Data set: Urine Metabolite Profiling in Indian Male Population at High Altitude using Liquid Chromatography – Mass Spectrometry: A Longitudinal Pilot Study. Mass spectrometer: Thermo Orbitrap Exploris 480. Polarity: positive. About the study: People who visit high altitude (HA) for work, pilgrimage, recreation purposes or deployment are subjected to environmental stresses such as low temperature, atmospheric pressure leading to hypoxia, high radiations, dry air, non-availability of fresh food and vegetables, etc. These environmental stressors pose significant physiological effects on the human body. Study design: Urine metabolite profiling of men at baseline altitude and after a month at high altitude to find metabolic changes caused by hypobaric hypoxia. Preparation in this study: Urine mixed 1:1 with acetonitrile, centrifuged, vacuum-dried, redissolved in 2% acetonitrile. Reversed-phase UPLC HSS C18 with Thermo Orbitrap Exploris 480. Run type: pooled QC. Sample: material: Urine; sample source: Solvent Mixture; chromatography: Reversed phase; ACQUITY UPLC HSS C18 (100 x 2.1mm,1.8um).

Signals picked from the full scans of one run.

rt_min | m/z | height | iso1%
4.67 | 288.0541 | 2.5e6 | -
4.67 | 447.1617 | 2.4e6 | -
4.67 | 201.1125 | 2.3e6 | -
4.69 | 393.2239 | 1.7e7 | 17
4.69 | 254.1027 | 1.2e7 | 15
4.69 | 231.1707 | 1.1e7 | -
4.69 | 236.0955 | 7.3e6 | -
4.69 | 447.2168 | 6.0e6 | 25
4.69 | 376.1722 | 5.7e6 | -
4.69 | 302.1603 | 4.2e6 | -
4.69 | 183.1018 | 3.5e6 | -
4.69 | 243.1707 | 3.3e6 | -
4.69 | 299.1606 | 2.2e6 | -
4.69 | 235.1081 | 2.1e6 | -
4.71 | 292.1219 | 1.0e7 | 11
4.71 | 172.0971 | 7.8e6 | -
4.71 | 154.0865 | 7.3e6 | -
4.71 | 233.0846 | 7.0e6 | -
4.71 | 209.1288 | 6.1e6 | -
4.71 | 165.0912 | 5.5e6 | 13
4.71 | 215.0917 | 4.1e6 | 12
4.71 | 245.1500 | 3.9e6 | -
4.71 | 227.1394 | 3.3e6 | -
4.71 | 181.0862 | 2.6e6 | -
4.71 | 295.1657 | 2.5e6 | -
4.71 | 368.1460 | 2.5e6 | -
4.71 | 197.1651 | 2.4e6 | -
4.71 | 179.0706 | 2.4e6 | -
4.72 | 261.1449 | 1.9e7 | 14
4.72 | 230.1027 | 9.8e6 | 11
4.72 | 750.1739 | 7.5e6 | 36
4.72 | 212.0921 | 6.8e6 | -
4.72 | 229.1187 | 6.1e6 | 13
4.72 | 240.1235 | 5.7e6 | -
4.72 | 191.1070 | 5.3e6 | -
4.72 | 232.1547 | 4.8e6 | -
4.72 | 183.1131 | 3.8e6 | -
4.72 | 218.1027 | 3.8e6 | -
4.72 | 234.1340 | 3.6e6 | -
4.72 | 214.1442 | 3.4e6 | -
4.72 | 670.2172 | 3.2e6 | -
4.72 | 197.0811 | 2.8e6 | -
4.72 | 331.0964 | 2.6e6 | -
4.72 | 178.0502 | 2.6e6 | -
4.72 | 200.0921 | 2.6e6 | -
4.72 | 184.0971 | 2.2e6 | -
4.72 | 489.1184 | 2.1e6 | -
4.74 | 193.0975 | 1.7e7 | 11
4.74 | 412.1975 | 1.2e7 | 21
4.74 | 346.2231 | 4.0e6 | 17
4.74 | 342.0873 | 3.5e6 | -
4.74 | 361.1036 | 3.3e6 | -
4.74 | 214.1078 | 3.0e6 | -
4.74 | 306.1011 | 2.6e6 | -
4.74 | 579.1506 | 2.4e6 | -
4.74 | 157.0861 | 2.2e6 | -
4.74 | 268.1185 | 2.0e6 | -
4.74 | 228.0871 | 2.0e6 | -
4.74 | 422.2394 | 2.0e6 | -
4.76 | 344.2074 | 2.0e7 | 19
4.76 | 199.1444 | 1.4e7 | 11
4.76 | 204.1597 | 9.9e6 | -
4.76 | 165.0548 | 9.4e6 | -
4.76 | 207.1132 | 6.3e6 | -
4.76 | 201.1601 | 6.2e6 | -
4.76 | 354.1402 | 3.8e6 | -
4.76 | 366.2030 | 3.5e6 | -
4.76 | 252.1459 | 3.5e6 | -
4.76 | 242.6661 | 3.4e6 | -
4.76 | 158.1178 | 3.1e6 | -
4.76 | 186.1491 | 2.7e6 | -
4.76 | 262.1190 | 2.5e6 | -
4.76 | 167.0818 | 2.1e6 | -
4.76 | 251.1031 | 2.0e6 | -
4.77 | 298.1653 | 9.7e6 | -
4.77 | 222.0989 | 9.4e6 | -
4.77 | 277.1187 | 5.0e6 | -
4.77 | 463.1931 | 4.8e6 | 23
4.77 | 304.0490 | 4.5e6 | -
4.77 | 270.1340 | 4.0e6 | -
4.79 | 190.0535 | 1.8e7 | 7
4.79 | 162.0586 | 1.4e7 | -
4.79 | 208.0641 | 1.4e7 | 8
4.79 | 521.1242 | 8.5e6 | -
4.79 | 191.0375 | 5.0e6 | -
4.79 | 119.0162 | 4.6e6 | -
4.79 | 295.1329 | 4.5e6 | -
4.79 | 288.0307 | 4.1e6 | -
4.79 | 336.1117 | 3.7e6 | -
4.79 | 438.0974 | 3.7e6 | -
4.79 | 102.0551 | 3.6e6 | -
4.79 | 146.0272 | 3.2e6 | -
4.79 | 456.1079 | 3.1e6 | -
4.79 | 343.1618 | 3.0e6 | -
4.79 | 127.0214 | 2.9e6 | -
4.79 | 251.0743 | 2.1e6 | -
4.80 | 579.2339 | 1.8e7 | -
4.80 | 339.0717 | 6.0e6 | -
4.80 | 203.1393 | 5.3e6 | -
4.80 | 241.1187 | 4.8e6 | -
